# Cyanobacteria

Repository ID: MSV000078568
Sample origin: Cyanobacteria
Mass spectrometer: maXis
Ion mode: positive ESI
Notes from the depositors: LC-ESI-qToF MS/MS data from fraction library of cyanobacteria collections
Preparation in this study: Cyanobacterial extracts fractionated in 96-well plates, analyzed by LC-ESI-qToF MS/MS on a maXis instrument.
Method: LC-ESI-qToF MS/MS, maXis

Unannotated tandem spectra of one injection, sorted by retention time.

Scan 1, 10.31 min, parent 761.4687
137.0970:49, 226.9475:49,
253.1562:48, 265.9655:77,
315.1949:50, 470.2881:55,
477.2446:100, 515.3826:48,
533.2689:96, 534.2607:47,
563.4618:77, 678.1318:52,
694.4355:51, 759.4703:61

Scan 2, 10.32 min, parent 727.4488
186.1364:9, 207.1608:9,
226.9518:22, 233.2312:10,
253.8785:11, 268.1754:8,
285.2437:8, 320.8664:9,
356.4255:9, 453.8695:8,
618.7572:8, 657.3619:14,
725.5128:10, 727.4556:100

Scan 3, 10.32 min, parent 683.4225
226.9525:22, 312.3143:8,
381.1936:9, 431.1902:7,
456.3523:10, 456.8755:7,
561.3574:8, 612.2858:7,
613.3316:13, 680.4737:14,
681.3768:10, 681.4466:14,
681.4933:11, 683.4320:100

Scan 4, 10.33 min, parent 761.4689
226.9478:3, 285.2447:2,
286.2481:3, 352.8172:2,
467.2600:5, 469.2851:2,
477.2392:3, 488.8727:3,
533.2719:10, 534.2770:4,
601.3837:2, 721.5181:2,
759.4940:3, 761.4797:100

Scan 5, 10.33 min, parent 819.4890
169.0990:4, 185.1348:7,
243.0869:6, 333.2390:8,
517.2782:15, 518.2811:10,
521.3300:5, 543.2909:13,
544.3011:5, 815.5145:10,
816.5185:7, 816.7662:4,
817.5372:18, 819.4982:100

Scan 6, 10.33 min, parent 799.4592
226.9501:27, 231.2148:10,
362.9312:9, 413.2838:10,
469.2681:9, 522.5858:15,
523.5934:10, 535.2840:19,
536.2898:13, 763.4966:100,
764.4996:95, 765.5035:19,
797.4413:12, 797.5176:11

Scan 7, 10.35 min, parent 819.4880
226.9509:12, 430.9112:6,
517.2718:21, 518.2782:7,
521.3180:5, 523.3201:5,
536.2911:6, 543.2944:10,
544.2999:5, 815.5105:8,
816.5212:18, 817.0635:5,
817.5339:15, 819.4988:100

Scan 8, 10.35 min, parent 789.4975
129.0779:31, 226.9495:41,
243.0794:31, 261.2191:30,
315.1902:31, 492.1223:28,
497.3116:100, 533.2719:40,
655.3962:31, 719.4797:31,
786.4631:45, 786.5321:42,
787.4822:31, 787.5308:40

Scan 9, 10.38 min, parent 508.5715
111.0835:9, 143.8573:9,
210.0948:10, 261.1257:8,
280.3129:8, 283.1248:9,
306.8924:19, 449.7921:8,
487.8237:8, 489.0197:9,
505.2826:9, 505.3318:14,
506.0119:9, 508.5783:100

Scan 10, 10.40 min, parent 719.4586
183.0636:2, 183.1730:2,
185.0417:3, 226.9482:2,
257.2078:5, 441.2459:17,
442.2455:4, 443.2508:4,
519.2924:11, 520.2987:4,
521.2914:2, 536.4423:2,
716.4829:2, 719.4677:100

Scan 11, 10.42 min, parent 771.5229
99.8550:19, 147.1113:19,
158.9639:38, 226.9510:100,
285.2509:22, 349.2386:20,
362.9239:32, 430.9174:43,
498.9017:44, 587.4684:23,
588.4658:36, 589.4714:22,
634.8628:30, 769.5121:36

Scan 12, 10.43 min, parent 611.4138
159.9755:16, 176.0297:13,
200.9503:16, 201.0237:13,
243.1864:13, 283.2650:14,
297.2329:14, 338.9118:12,
360.3192:14, 517.1851:13,
565.0668:12, 608.9408:14,
609.3267:19, 611.4200:100

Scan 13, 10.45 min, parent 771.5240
226.9519:13, 313.2682:3,
362.9227:4, 430.9141:4,
498.8945:5, 566.8876:4,
587.4657:2, 606.4739:2,
634.8705:3, 702.8605:2,
767.5231:2, 768.4965:2,
769.5104:5, 771.5336:100

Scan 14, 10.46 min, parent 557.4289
171.1488:8, 181.0678:7,
256.1243:7, 316.9829:8,
325.2150:7, 355.1900:8,
357.9025:6, 388.9348:6,
471.2238:7, 493.3714:8,
524.3318:10, 554.3686:8,
554.8743:8, 557.4346:100

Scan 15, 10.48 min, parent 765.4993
158.9627:77, 226.9511:88,
275.2563:55, 302.2631:41,
313.2737:42, 430.9084:49,
469.2751:78, 491.2726:43,
538.3136:48, 587.4764:49,
713.5464:55, 751.5561:57,
762.4993:47, 763.4913:100

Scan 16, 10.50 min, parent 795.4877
159.1168:11, 167.1054:13,
226.9518:19, 320.8632:15,
517.2726:29, 519.2883:13,
678.5012:13, 695.5117:17,
713.5334:26, 715.5574:13,
749.5683:13, 750.5696:12,
793.5324:13, 795.4981:100

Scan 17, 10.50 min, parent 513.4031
133.0828:73, 226.9512:89,
241.0599:71, 271.1002:81,
308.8926:66, 310.1178:84,
312.8321:66, 362.9316:69,
451.8213:69, 465.5188:66,
468.2763:76, 476.2971:81,
482.3257:92, 511.3609:100

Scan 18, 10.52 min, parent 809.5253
185.0437:39, 226.9552:57,
301.0889:42, 497.3052:83,
569.3293:68, 570.3368:44,
584.3495:42, 611.3690:57,
721.4478:100, 722.4555:86,
723.4539:48, 745.4838:47,
791.5339:73, 807.5153:40

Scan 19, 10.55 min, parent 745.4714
201.0815:34, 257.1140:35,
283.2279:52, 336.9318:38,
384.3132:37, 442.8757:49,
467.2651:78, 469.2723:83,
474.9486:52, 493.3216:37,
563.4793:46, 709.3910:100,
741.4395:38, 743.4292:48

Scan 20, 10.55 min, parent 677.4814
133.0877:58, 172.1248:62,
191.0115:57, 200.8643:48,
244.9187:53, 247.2101:56,
336.9220:55, 362.9286:53,
391.9292:57, 513.2415:66,
539.9954:51, 540.8974:56,
613.3390:100, 674.4817:53

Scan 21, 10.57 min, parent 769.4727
226.9519:91, 233.1847:35,
313.2745:65, 430.9122:72,
491.2598:100, 498.9094:69,
507.4105:36, 519.2924:68,
520.2904:39, 566.8918:49,
634.8669:42, 765.5341:80,
766.5367:80, 767.5193:37

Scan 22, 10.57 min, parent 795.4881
226.9529:32, 309.2375:26,
413.2892:23, 493.2745:100,
495.2895:28, 517.3281:22,
519.2957:22, 543.2936:28,
544.2918:24, 545.4455:25,
614.5001:24, 791.5139:35,
792.5280:32, 793.5414:53

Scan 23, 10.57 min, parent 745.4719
127.0474:35, 134.9902:37,
226.9456:59, 305.2285:40,
329.0780:40, 335.2574:59,
336.2997:35, 467.2589:100,
519.2933:93, 523.6148:34,
673.4269:37, 709.3787:88,
718.0828:36, 731.5546:52

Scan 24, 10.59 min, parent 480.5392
105.0672:38, 140.0742:31,
140.1519:30, 257.2601:30,
276.1553:31, 281.8983:32,
411.2204:36, 417.7542:36,
441.2954:100, 442.3015:47,
476.8311:31, 477.7787:33,
478.3087:54, 478.5439:49

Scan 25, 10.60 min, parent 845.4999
158.9623:55, 183.0739:34,
226.9516:62, 243.0844:29,
362.9182:46, 427.2764:43,
441.2992:30, 521.2974:32,
543.2944:100, 544.2914:34,
545.2902:36, 841.5752:36,
842.5858:69, 843.5851:63

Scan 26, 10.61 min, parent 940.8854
175.9540:4, 226.9495:12,
265.9685:4, 340.2332:4,
462.4731:5, 510.8540:4,
522.4312:5, 522.5936:100,
523.5972:32, 524.5903:10,
537.9052:6, 770.8480:6,
809.5329:5, 872.8047:5

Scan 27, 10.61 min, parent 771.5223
158.9662:39, 226.9497:100,
362.9260:37, 430.9127:82,
498.9009:71, 566.8853:50,
634.8743:44, 769.5099:99

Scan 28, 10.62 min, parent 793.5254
226.9506:13, 313.2822:17,
493.2983:16, 497.3101:100,
498.3063:14, 537.3009:25,
538.2997:24, 659.5068:14,
713.5330:17, 727.4583:14,
749.5523:30, 750.5664:22,
789.5065:13, 791.5272:16

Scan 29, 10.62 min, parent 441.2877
129.0534:28, 158.9637:28,
176.9689:30, 226.9512:29,
238.9607:31, 286.3183:31,
299.0825:35, 304.9711:28,
308.9100:35, 371.1594:30,
371.8323:29, 438.2483:85,
438.7576:32, 439.2454:100

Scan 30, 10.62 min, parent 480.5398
111.0775:27, 127.1482:24,
226.9542:32, 228.2708:25,
256.3028:38, 257.2570:24,
275.7388:27, 282.3260:28,
372.1393:29, 441.2986:100,
442.3016:38, 448.7897:30,
452.2399:25, 461.2246:25
